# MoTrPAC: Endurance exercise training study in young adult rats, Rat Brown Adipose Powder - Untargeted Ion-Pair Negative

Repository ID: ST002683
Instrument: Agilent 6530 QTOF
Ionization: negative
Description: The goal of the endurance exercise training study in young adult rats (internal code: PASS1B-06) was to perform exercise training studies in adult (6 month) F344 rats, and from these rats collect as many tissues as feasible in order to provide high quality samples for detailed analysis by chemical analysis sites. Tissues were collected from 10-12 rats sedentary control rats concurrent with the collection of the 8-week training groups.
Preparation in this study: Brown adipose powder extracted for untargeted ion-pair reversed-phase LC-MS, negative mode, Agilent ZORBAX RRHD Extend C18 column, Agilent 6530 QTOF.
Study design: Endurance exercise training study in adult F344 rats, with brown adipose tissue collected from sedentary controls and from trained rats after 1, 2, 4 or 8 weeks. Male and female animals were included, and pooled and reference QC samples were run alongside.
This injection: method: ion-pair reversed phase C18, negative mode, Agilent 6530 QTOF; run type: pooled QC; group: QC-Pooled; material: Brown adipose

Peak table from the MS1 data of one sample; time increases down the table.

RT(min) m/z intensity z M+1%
1.11 618.953 6.5e3 - -
1.11 1155.029 6.5e3 - -
1.11 1171.954 6.2e3 - -
1.11 1073.026 6.1e3 - -
1.11 926.874 5.6e3 - -
1.11 1196.949 5.5e3 - -
1.11 1180.951 5.4e3 - -
1.11 634.931 4.8e3 - -
1.11 999.961 4.7e3 1 71
1.11 912.897 4.5e3 - -
1.11 1171.008 4.5e3 - -
1.11 848.002 4.5e3 - -
1.11 685.064 4.4e3 - -
1.11 520.975 4.2e3 - -
1.11 648.903 4.2e3 - -
1.11 1089.001 4.1e3 - -
1.11 767.072 3.5e3 - -
1.11 881.025 3.4e3 - -
1.11 849.080 3.1e3 - -
1.11 732.910 3.1e3 - -
1.13 943.093 9.3e3 - -
1.13 1041.074 8.9e3 - -
1.13 781.083 5.4e3 - -
1.13 1059.051 5.2e3 - -
1.13 961.070 4.8e3 - -
1.13 601.094 3.2e3 - -
1.13 525.054 3.1e3 - -
1.14 912.025 8.7e3 - -
1.14 747.130 7.1e3 - -
1.14 797.062 6.8e3 - -
1.14 1025.096 6.7e3 - -
1.14 1189.977 6.5e3 - -
1.14 1107.098 3.7e3 - -
1.19 545.226 3.1e3 - -
1.23 325.126 9.5e3 - -
1.23 573.223 9.4e3 - -
1.23 471.152 7.0e3 - -
1.23 150.079 6.6e3 - -
1.23 345.144 6.6e3 - -
1.23 375.155 4.6e3 - -
